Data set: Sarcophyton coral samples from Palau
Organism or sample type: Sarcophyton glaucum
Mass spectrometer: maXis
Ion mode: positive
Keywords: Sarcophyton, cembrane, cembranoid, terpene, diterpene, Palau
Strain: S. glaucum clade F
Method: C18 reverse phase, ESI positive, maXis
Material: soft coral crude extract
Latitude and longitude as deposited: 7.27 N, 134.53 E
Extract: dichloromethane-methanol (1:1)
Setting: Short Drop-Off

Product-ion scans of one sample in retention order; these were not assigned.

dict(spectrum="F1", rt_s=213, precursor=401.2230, mz=[107.0565,133.0749,174.0773,243.2110,279.1094,339.1858,340.1887,341.1989,342.2028,343.2148,357.1969,359.2040,399.2063,401.2212], intensity=[4,6,4,12,6,17,4,100,20,28,6,5,26,40])

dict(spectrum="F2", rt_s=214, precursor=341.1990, mz=[84.9244,93.0376,105.0387,107.0587,119.0583,131.0591,135.0893,145.0762,157.0789,169.0758,175.0899,211.1297,339.1828,341.1983], intensity=[2,2,2,1,2,2,2,1,1,2,2,1,10,100])

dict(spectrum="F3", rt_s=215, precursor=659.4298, mz=[339.1828,340.1876,341.1996,342.2029,343.2138,344.2198,357.1951,359.2110], intensity=[24,6,100,20,38,5,8,3])

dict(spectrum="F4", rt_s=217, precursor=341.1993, mz=[95.0520,109.0360,119.0554,123.0906,130.9724,147.0941,148.9901,156.0134,157.0784,159.0913,161.1097,169.0759,339.1837,341.1983], intensity=[2,2,2,2,3,4,2,2,2,2,2,2,18,100])

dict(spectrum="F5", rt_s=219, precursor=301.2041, mz=[95.0539,105.0388,107.0548,119.0570,121.0729,131.0580,133.0742,143.0601,145.0751,147.0926,157.0771,159.0936,161.1093,171.0946], intensity=[52,91,88,92,50,46,100,45,85,51,60,96,57,51])

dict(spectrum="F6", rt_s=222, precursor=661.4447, mz=[339.1835,340.1869,341.1991,342.2023,343.2149,344.2180,345.2280], intensity=[10,3,100,22,38,7,3])

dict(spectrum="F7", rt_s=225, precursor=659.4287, mz=[339.1826,340.1859,341.1986,342.2019,343.2131,344.2196], intensity=[15,5,100,22,19,4])

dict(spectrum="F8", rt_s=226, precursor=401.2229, mz=[95.0540,107.0562,171.0924,181.0312,261.0996,339.1836,341.1987,342.2015,343.2154,344.2110,345.2301,357.1637,399.2066,401.2236], intensity=[6,4,4,4,5,23,100,18,23,4,7,9,24,47])

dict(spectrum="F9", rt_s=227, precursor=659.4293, mz=[339.1829,341.1989,342.2023,343.2136,344.2159], intensity=[6,100,21,14,2])

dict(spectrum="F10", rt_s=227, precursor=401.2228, mz=[91.0211,107.0537,133.0737,145.0750,163.0198,171.0937,229.0572,235.2106,339.1811,341.1991,342.2036,343.2104,399.2062,401.2224], intensity=[4,3,6,6,3,4,3,5,9,95,26,12,23,100])

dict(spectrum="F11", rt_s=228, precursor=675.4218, mz=[325.1672,339.1826,341.1993,342.2026,343.2139,355.1789,356.1829,357.1942,358.1971,359.2107], intensity=[3,2,100,21,8,14,4,23,6,4])

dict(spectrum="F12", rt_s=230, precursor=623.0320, mz=[289.9305,319.1763,331.9440,351.9519,393.9626,413.9735,415.9669,455.9823,475.9899,477.9850,540.0034,541.0052,558.0145,623.0319], intensity=[7,7,9,8,17,11,12,16,20,33,83,9,28,100])

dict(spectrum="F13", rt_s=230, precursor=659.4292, mz=[319.1763,327.2179,339.1836,341.1988,342.2023,343.2134,344.2159,345.2305,357.1954], intensity=[4,2,8,100,20,15,3,2,2])

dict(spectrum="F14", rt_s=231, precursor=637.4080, mz=[319.1771,320.1806,339.1816,341.1992,342.2033,343.2128], intensity=[100,16,6,37,9,7])

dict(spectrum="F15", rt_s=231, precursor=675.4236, mz=[319.1771,339.1822,340.1866,341.1986,342.2023,343.2153,345.2308,353.1997,355.1785,355.2116,356.1821,357.1949,358.1975,359.2108], intensity=[5,22,7,100,25,30,7,5,29,12,8,60,13,17])

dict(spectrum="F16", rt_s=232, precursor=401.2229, mz=[147.0899,149.0738,163.0875,339.1812,340.1879,341.1990,342.2010,343.2142,344.2243,359.2081,381.1924,383.2162,399.2086,401.2223], intensity=[1,1,1,6,1,23,4,8,1,2,1,1,10,100])

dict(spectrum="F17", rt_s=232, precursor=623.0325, mz=[289.9326,331.9419,351.9506,353.9459,393.9633,413.9700,415.9660,455.9831,475.9904,477.9848,540.0042,541.0067,558.0145,623.0320], intensity=[4,9,6,4,18,11,9,15,15,29,79,7,25,100])

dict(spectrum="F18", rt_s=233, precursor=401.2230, mz=[93.0373,107.0546,119.0574,263.1506,321.1743,339.1825,340.1860,341.1982,342.2042,343.2123,344.2204,381.1958,399.2060,401.2221], intensity=[2,4,4,7,4,10,2,37,5,10,3,10,37,100])

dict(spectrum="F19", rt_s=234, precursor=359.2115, mz=[105.0397,119.0568,121.0725,143.0604,145.0753,155.0613,157.0767,159.0937,169.0783,182.0879,185.1113,197.1127,357.1934,359.2083], intensity=[23,33,29,38,35,36,35,24,28,25,23,100,44,52])

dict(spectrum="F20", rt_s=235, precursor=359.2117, mz=[105.0392,107.0545,119.0562,121.0730,155.0619,157.0780,159.0925,169.0795,171.0935,183.0959,185.1125,197.1118,357.1945,359.2099], intensity=[18,20,21,19,18,28,29,23,22,23,19,58,100,92])

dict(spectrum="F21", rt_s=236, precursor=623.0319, mz=[289.9310,331.9443,351.9505,393.9633,413.9710,415.9665,455.9826,457.9807,475.9910,477.9869,540.0038,541.0067,558.0146,623.0315], intensity=[6,8,5,16,10,10,14,5,14,33,81,10,25,100])

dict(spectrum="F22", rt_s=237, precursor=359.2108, mz=[105.0396,131.0578,133.0745,143.0605,147.0925,157.0779,159.0926,171.0939,173.0727,173.1095,197.1123,344.2485,357.1936,359.2076], intensity=[33,19,20,22,23,22,25,26,19,18,28,31,100,64])

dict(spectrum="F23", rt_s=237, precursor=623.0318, mz=[289.9315,331.9434,351.9513,393.9620,413.9708,415.9666,455.9828,457.9800,475.9889,477.9844,540.0027,541.0060,558.0151,623.0311], intensity=[4,8,5,18,11,9,11,5,18,31,77,9,25,100])

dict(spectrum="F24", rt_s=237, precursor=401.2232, mz=[107.0570,159.0937,185.1108,281.1357,309.1261,321.1690,339.1840,341.2000,342.2014,343.2141,344.2220,359.1824,399.2083,401.2229], intensity=[5,5,5,5,4,5,17,77,14,41,10,4,30,100])

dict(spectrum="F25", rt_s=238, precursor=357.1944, mz=[105.0384,119.0576,131.0578,133.0747,143.0586,145.0772,159.0933,169.0783,173.1100,197.1116,199.1283,355.1792,355.2131,357.1949], intensity=[12,12,16,14,15,17,11,14,11,12,11,29,20,100])

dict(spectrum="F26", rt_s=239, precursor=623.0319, mz=[289.9322,331.9434,351.9503,393.9640,413.9702,415.9672,455.9830,457.9796,475.9898,477.9854,540.0037,541.0055,558.0145,623.0317], intensity=[5,9,6,16,10,11,14,4,16,31,75,8,27,100])

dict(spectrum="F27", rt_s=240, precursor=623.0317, mz=[331.9431,351.9519,393.9640,395.9607,413.9713,415.9659,455.9829,457.9811,475.9891,477.9843,540.0037,541.0084,558.0159,623.0320], intensity=[10,8,16,4,10,9,17,5,16,28,78,9,26,100])

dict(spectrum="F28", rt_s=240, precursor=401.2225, mz=[93.0358,121.0710,131.0588,133.0741,159.0930,257.0702,339.1465,339.1822,340.1910,341.1977,342.2000,343.2153,399.2064,401.2240], intensity=[5,5,5,6,7,5,5,24,9,67,16,21,45,100])

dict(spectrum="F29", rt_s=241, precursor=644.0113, mz=[264.2552,325.2050,326.2047,327.2188,328.2244,339.1850,341.1987,342.2037,343.2139,359.2082,502.4978,518.4915,520.5071,521.5086], intensity=[16,24,9,34,7,18,100,34,24,5,12,7,14,6])

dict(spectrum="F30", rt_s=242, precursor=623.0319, mz=[289.9325,331.9439,351.9513,393.9640,413.9690,415.9684,455.9844,457.9777,475.9890,477.9864,540.0039,541.0079,558.0153,623.0317], intensity=[4,8,6,17,10,9,15,5,17,27,77,10,26,100])

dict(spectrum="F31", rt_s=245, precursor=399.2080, mz=[105.0378,119.0558,131.0579,133.0745,133.9426,145.0748,159.0903,313.1644,337.1584,339.1830,340.1873,341.1977,359.2115,397.1865], intensity=[6,7,10,8,5,8,6,6,5,100,22,34,7,8])

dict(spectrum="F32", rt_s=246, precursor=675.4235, mz=[161.0704,187.0889,325.1666,339.1825,340.1880,341.1982,342.2018,343.2140,355.1781,355.2134,357.1949,358.1983,359.2088,361.2260], intensity=[6,10,11,47,18,42,9,14,8,6,100,21,16,6])

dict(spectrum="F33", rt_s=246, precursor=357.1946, mz=[149.0333,161.0340,161.0709,187.0882,243.1200,257.1361,311.1494,312.1557,313.1654,325.1664,326.1707,339.1826,355.1779,357.1948], intensity=[17,24,11,34,23,18,33,11,12,100,15,10,16,55])

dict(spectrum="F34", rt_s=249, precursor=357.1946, mz=[149.0334,159.0911,187.0891,243.1185,257.1358,311.1502,313.1660,314.1686,325.1653,327.1826,339.1846,355.1788,355.2139,357.1941], intensity=[8,8,22,8,14,16,100,10,31,13,12,16,12,47])

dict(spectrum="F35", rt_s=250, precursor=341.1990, mz=[93.0366,95.0535,105.0397,111.0523,119.0559,133.0749,161.0745,171.0931,173.0697,197.1140,199.1252,251.0803,339.1815,341.1987], intensity=[4,5,4,3,4,4,3,3,4,3,3,3,32,100])

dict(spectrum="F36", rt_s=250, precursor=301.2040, mz=[93.0378,105.0401,107.0552,119.0563,121.0723,131.0589,133.0738,135.0542,135.0895,143.0594,145.0754,157.0771,159.0931,171.0944], intensity=[78,74,81,66,56,73,89,48,49,71,81,74,100,61])

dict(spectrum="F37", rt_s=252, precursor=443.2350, mz=[105.0394,133.0725,135.0544,145.0754,159.0925,173.0744,191.1253,251.1482,323.1879,324.1872,383.2106,384.2173,385.2209,443.2340], intensity=[5,5,9,5,6,4,5,16,27,6,100,18,6,62])

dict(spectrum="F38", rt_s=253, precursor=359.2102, mz=[105.0392,119.0580,121.0722,133.0739,145.0774,171.0952,197.1136,201.1089,253.1806,313.1647,326.1721,341.1982,357.1939,359.2107], intensity=[15,14,14,18,17,13,17,14,13,36,13,21,100,92])

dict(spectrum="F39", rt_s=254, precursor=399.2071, mz=[105.0384,109.0345,119.0565,131.0575,133.0750,137.0710,145.0753,157.0771,161.0742,171.0948,339.1832,340.1854,341.1990,399.2067], intensity=[12,12,27,11,14,14,20,11,12,9,100,21,65,69])

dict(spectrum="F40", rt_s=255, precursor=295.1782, mz=[119.0566,133.0747,137.0331,137.0695,147.0554,148.0600,149.0706,151.0512,161.0716,165.0678,191.1235,217.1405,235.1534,295.1791], intensity=[49,20,28,15,100,12,13,12,40,58,11,28,11,30])

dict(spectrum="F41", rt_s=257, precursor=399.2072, mz=[93.0400,131.0588,133.0741,323.1840,337.1668,339.1819,340.1867,341.1990,342.1987,343.2148,357.1891,383.2115,397.1936,399.2073], intensity=[9,10,7,10,6,81,18,47,12,14,7,17,41,100])

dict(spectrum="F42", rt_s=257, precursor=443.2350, mz=[93.0361,95.0522,105.0393,107.0547,119.0564,133.0755,323.1855,324.1909,325.2045,383.2117,384.2155,385.2279,386.2337,443.2353], intensity=[5,7,7,7,5,6,38,10,15,100,28,35,8,93])

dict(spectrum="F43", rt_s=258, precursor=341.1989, mz=[119.0564,126.0058,135.0896,143.0619,147.0910,157.0789,159.0927,171.0916,194.0711,197.0785,298.2621,325.2044,339.1826,341.1983], intensity=[5,2,2,3,2,3,3,5,2,2,3,2,56,100])

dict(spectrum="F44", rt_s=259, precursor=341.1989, mz=[81.0350,93.0366,95.0532,105.0391,108.9742,126.0033,145.0746,154.0034,157.0789,159.0923,302.9903,332.0204,339.1837,341.1980], intensity=[5,4,4,5,4,8,4,5,6,5,3,6,19,100])

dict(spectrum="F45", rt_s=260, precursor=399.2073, mz=[95.0529,113.0658,133.0739,157.0766,159.0917,197.1111,267.0793,339.1830,341.1994,342.2010,343.2124,357.1598,397.1872,399.2067], intensity=[6,5,5,5,7,6,7,34,100,15,5,6,7,87])

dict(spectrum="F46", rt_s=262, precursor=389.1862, mz=[105.0391,157.0374,175.0528,193.0984,219.0449,220.0507,263.1481,327.1820,329.1626,343.1843,345.1945,361.1896,387.2035,389.1861], intensity=[2,1,4,1,18,1,3,4,3,2,6,2,2,100])

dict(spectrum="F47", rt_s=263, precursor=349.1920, mz=[81.0353,91.0212,105.0394,107.0552,109.0345,109.0704,123.0892,133.0736,139.0488,151.0872,161.0732,165.0313,179.0847,299.1511], intensity=[30,15,19,18,15,31,24,41,16,100,35,20,20,14])

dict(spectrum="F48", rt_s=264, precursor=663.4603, mz=[339.1830,340.1873,341.1985,343.2147,344.2180,345.2282,346.2338], intensity=[5,4,9,100,25,11,2])

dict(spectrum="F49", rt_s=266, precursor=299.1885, mz=[105.0389,131.0589,133.0746,143.0585,145.0759,155.0608,157.0771,159.0929,169.0777,171.0935,183.0947,197.1130,253.1784,299.1864], intensity=[61,74,77,78,100,69,91,84,75,87,99,82,64,83])

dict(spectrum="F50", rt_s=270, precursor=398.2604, mz=[95.0521,105.0382,121.0733,139.9849,264.2545,265.2391,282.2658,283.2692,300.2775,337.1696,339.1827,341.1984,342.2054,355.1746], intensity=[11,10,12,14,49,18,87,12,82,15,100,40,10,12])

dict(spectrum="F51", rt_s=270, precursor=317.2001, mz=[93.0369,105.0388,107.0553,119.0569,121.0723,131.0579,133.0741,143.0593,145.0759,147.0913,157.0781,159.0939,161.0724,173.1100], intensity=[56,95,70,86,75,76,100,57,97,76,68,70,50,56])

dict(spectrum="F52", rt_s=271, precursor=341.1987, mz=[95.0533,105.0401,107.0572,135.0547,145.0754,159.0551,171.0973,173.1117,175.0898,183.0936,211.1306,323.1866,339.1839,341.1992], intensity=[4,5,3,3,4,3,3,4,3,2,3,4,38,100])

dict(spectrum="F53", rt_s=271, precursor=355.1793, mz=[93.0373,105.0373,119.0563,143.0602,145.0780,157.0791,159.0940,161.0685,171.0941,187.1311,311.1503,313.1666,353.1982,355.1777], intensity=[6,4,6,5,10,8,6,5,6,4,6,5,9,100])

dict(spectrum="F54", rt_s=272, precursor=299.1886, mz=[93.0375,105.0395,119.0564,131.0575,133.0738,145.0759,157.0777,159.0934,161.0724,169.0778,183.0957,241.1430,253.1805,281.1772], intensity=[75,88,90,61,93,100,97,67,97,62,79,61,62,73])

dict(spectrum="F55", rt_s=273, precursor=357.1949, mz=[93.0365,105.0379,107.0550,119.0581,131.0591,133.0754,145.0776,157.0785,159.0943,169.0761,339.1805,355.1782,355.2168,357.1937], intensity=[8,11,8,10,11,10,12,10,11,11,10,47,16,100])

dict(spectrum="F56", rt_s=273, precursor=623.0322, mz=[289.9300,331.9439,351.9510,393.9628,413.9702,415.9680,455.9841,457.9794,475.9893,477.9844,540.0040,541.0045,558.0147,623.0309], intensity=[5,10,6,19,12,12,17,5,20,35,90,9,27,100])

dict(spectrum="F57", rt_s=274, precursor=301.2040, mz=[105.0387,107.0552,109.0346,119.0573,121.0724,131.0578,133.0748,145.0763,147.0923,157.0774,159.0927,161.0724,175.0895,185.1114], intensity=[81,73,86,84,65,49,100,77,79,65,81,51,53,48])

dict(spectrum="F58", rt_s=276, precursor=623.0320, mz=[289.9305,331.9436,351.9525,393.9621,413.9713,415.9664,455.9826,457.9796,475.9894,477.9854,540.0035,541.0060,558.0140,623.0314], intensity=[5,8,6,14,9,8,16,5,13,28,74,8,24,100])

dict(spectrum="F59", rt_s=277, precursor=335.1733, mz=[107.0531,109.0351,119.0564,131.0579,133.0741,145.0754,147.0921,155.0615,159.0926,161.0714,185.1117,317.1604,318.1659,335.1728], intensity=[9,6,10,7,9,10,7,6,9,6,7,100,15,41])

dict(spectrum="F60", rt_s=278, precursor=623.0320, mz=[289.9319,331.9433,351.9496,393.9630,413.9716,415.9668,455.9818,457.9784,475.9905,477.9847,540.0043,541.0079,558.0147,623.0318], intensity=[6,8,5,15,9,10,14,5,17,28,80,9,27,100])

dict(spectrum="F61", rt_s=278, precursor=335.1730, mz=[91.0210,105.0395,109.0722,119.0561,133.0743,145.0747,159.0935,165.0681,167.0478,263.1493,295.1783,317.1610,318.1644,335.1722], intensity=[4,5,4,5,5,4,6,4,4,5,5,100,15,42])

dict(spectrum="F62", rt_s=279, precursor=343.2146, mz=[93.0368,95.0531,105.0394,107.0543,119.0578,121.0728,133.0744,143.0600,145.0752,147.0916,159.0927,173.1080,341.1982,343.2146], intensity=[4,5,6,5,5,4,5,5,5,4,6,4,100,75])

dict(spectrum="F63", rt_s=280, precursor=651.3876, mz=[317.1610,318.1664,335.1731,336.1779,337.1700,339.1847,340.1860,341.1981,342.2022,343.2152], intensity=[21,4,100,18,6,9,2,21,5,6])

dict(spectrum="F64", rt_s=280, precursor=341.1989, mz=[95.0533,105.0396,110.0300,121.0752,131.0587,145.0775,147.0927,157.0787,161.1131,209.1142,323.1851,331.1861,339.1828,341.1984], intensity=[1,1,1,1,2,2,2,1,1,1,1,1,16,100])

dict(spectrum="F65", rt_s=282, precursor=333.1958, mz=[109.0708,137.0696,149.0713,165.0677,166.0716,175.0898,177.0688,189.0702,191.0860,203.0872,205.1027,217.1050,283.1556,301.1672], intensity=[5,10,15,100,9,5,10,12,6,33,7,4,7,5])

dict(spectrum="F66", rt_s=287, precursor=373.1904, mz=[93.0360,121.0376,143.0595,145.0781,171.0938,187.0912,187.1253,189.1035,225.1161,355.2032,370.1967,371.1747,371.2068,373.1898], intensity=[3,4,3,5,2,3,4,5,2,3,3,6,17,100])

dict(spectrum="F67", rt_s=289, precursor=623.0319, mz=[289.9291,291.9250,331.9430,351.9507,393.9642,413.9704,415.9660,455.9824,475.9883,477.9848,540.0036,541.0070,558.0140,623.0318], intensity=[5,4,8,6,14,11,11,13,18,35,81,11,29,100])

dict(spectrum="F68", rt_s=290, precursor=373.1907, mz=[105.0387,119.0576,121.0675,145.0793,157.0788,161.1080,163.0891,189.1410,195.0143,203.0891,255.0887,265.0773,371.2109,373.1908], intensity=[18,7,5,5,6,4,7,5,5,4,4,5,72,100])

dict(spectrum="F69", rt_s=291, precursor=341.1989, mz=[93.0366,95.0162,105.0372,109.0707,119.0571,121.0378,123.0521,133.0739,147.0907,159.0925,169.0768,211.1286,339.1824,341.1988], intensity=[3,1,3,1,3,1,2,2,1,2,1,2,12,100])

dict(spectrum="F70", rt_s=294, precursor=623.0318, mz=[287.9346,289.9299,331.9422,351.9506,393.9640,413.9684,415.9667,455.9834,475.9892,477.9854,540.0045,541.0054,558.0154,623.0323], intensity=[5,5,8,6,18,11,9,14,18,31,78,8,28,100])

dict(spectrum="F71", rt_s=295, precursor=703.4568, mz=[339.1834,341.1990,342.2024,343.2113,383.2112,385.2275,386.2311,387.2351], intensity=[3,100,22,6,2,84,20,3])

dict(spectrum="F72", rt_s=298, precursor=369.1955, mz=[105.0384,107.0557,109.0715,121.0350,147.0957,161.0715,164.0591,165.0673,173.1112,187.1273,334.2053,367.1785,367.2204,369.1951], intensity=[2,1,1,2,1,1,1,2,1,1,1,1,1,100])

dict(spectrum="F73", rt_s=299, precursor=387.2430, mz=[93.0372,95.0533,105.0394,107.0551,119.0568,121.0716,133.0729,145.0774,159.0943,161.1081,325.2026,327.2183,385.2269,387.2429], intensity=[4,7,5,7,6,5,6,5,6,5,6,8,24,100])

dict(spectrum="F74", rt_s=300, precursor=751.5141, mz=[325.2033,383.2132,384.2166,385.2273,386.2314,387.2430,388.2467,389.1850,389.2491], intensity=[3,2,2,29,9,100,24,3,3])

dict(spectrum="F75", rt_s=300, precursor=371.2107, mz=[104.0777,107.0558,109.0717,119.0587,121.0723,131.0573,147.0903,159.0943,297.9810,323.1877,325.2007,341.1628,369.1956,371.2108], intensity=[1,1,1,1,1,1,1,1,1,1,1,1,17,100])

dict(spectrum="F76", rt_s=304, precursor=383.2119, mz=[105.0388,107.0555,119.0571,121.0724,133.0745,135.0541,145.0758,157.0763,323.1873,325.2043,341.1989,342.2026,343.2124,383.2119], intensity=[5,3,3,2,6,3,3,2,13,4,48,12,4,100])

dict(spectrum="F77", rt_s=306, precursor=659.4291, mz=[339.1834,341.1989,342.2026,343.2133], intensity=[3,100,21,12])

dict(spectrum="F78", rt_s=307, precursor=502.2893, mz=[81.0343,91.0217,95.0537,119.0566,129.0270,131.0589,133.0734,156.0120,203.1605,330.2680,347.1612,361.2658,362.2677,441.2150], intensity=[14,15,24,28,20,13,17,15,22,30,23,100,23,16])

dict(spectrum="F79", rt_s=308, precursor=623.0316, mz=[289.9291,331.9436,351.9496,393.9638,413.9710,415.9661,455.9839,457.9800,475.9903,477.9849,540.0040,541.0103,558.0149,623.0320], intensity=[4,10,6,16,12,11,13,5,18,26,82,8,28,100])

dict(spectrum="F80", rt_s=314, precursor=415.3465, mz=[70.0275,115.0572,116.0419,116.0609,119.0566,133.0722,158.0578,171.0939,339.1562,361.3143,379.3245,380.3139,397.3382,415.3469], intensity=[19,100,40,12,7,10,9,6,9,6,6,12,8,8])

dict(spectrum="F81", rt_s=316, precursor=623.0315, mz=[289.9312,331.9438,351.9508,393.9638,413.9695,415.9654,455.9831,457.9766,475.9901,477.9859,540.0046,541.0077,558.0151,623.0323], intensity=[5,9,5,15,11,10,15,5,17,32,82,11,25,100])

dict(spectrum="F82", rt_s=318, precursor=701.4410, mz=[323.1873,324.1920,341.1994,342.2015,381.1949,383.2115,384.2151,385.2246], intensity=[10,2,9,2,2,100,24,11])

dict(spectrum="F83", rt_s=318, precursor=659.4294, mz=[339.1833,340.1868,341.1990,342.2021,343.2139,344.2184], intensity=[7,2,100,21,29,6])

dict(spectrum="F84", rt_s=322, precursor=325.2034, mz=[93.0375,105.0389,107.0550,119.0577,131.0569,133.0748,151.0501,157.0762,161.0713,161.1100,193.1022,291.1814,323.1873,325.2027], intensity=[5,4,6,5,4,5,5,4,4,6,6,5,15,100])

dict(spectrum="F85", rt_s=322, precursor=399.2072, mz=[109.0719,119.0585,143.0623,145.0762,161.0718,175.0895,187.1282,337.1640,339.1837,340.1879,341.1976,357.2007,397.1934,399.2073], intensity=[1,1,1,1,1,1,1,1,25,3,5,1,2,100])

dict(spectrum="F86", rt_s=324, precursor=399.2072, mz=[67.0171,109.0712,119.0557,145.0769,151.0488,159.0900,336.3159,339.1830,340.1856,341.1963,357.2015,359.1805,397.1920,399.2075], intensity=[2,2,2,2,4,2,2,26,5,4,2,2,6,100])

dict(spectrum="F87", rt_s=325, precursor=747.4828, mz=[383.2116,384.2145,385.2274,386.2310,387.2346], intensity=[16,4,100,25,4])

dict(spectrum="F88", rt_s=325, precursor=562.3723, mz=[104.0760,105.0793,132.0748,133.0778,562.3723], intensity=[56,3,18,1,100])

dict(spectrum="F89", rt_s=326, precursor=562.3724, mz=[86.0620,104.0761,105.0791,132.0749,133.0773,562.3721], intensity=[2,64,2,22,2,100])

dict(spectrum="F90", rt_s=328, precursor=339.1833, mz=[119.0552,121.0717,125.0313,131.0577,135.0554,143.0635,145.0748,147.0888,155.0610,159.0894,160.9014,169.0782,337.1682,339.1830], intensity=[1,2,1,2,1,1,1,1,1,2,1,1,6,100])

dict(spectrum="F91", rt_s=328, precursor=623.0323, mz=[289.9323,331.9425,351.9516,393.9629,413.9711,415.9661,455.9830,457.9805,475.9901,477.9872,540.0048,541.0070,558.0158,623.0316], intensity=[7,9,8,17,13,11,16,5,17,34,82,8,28,100])
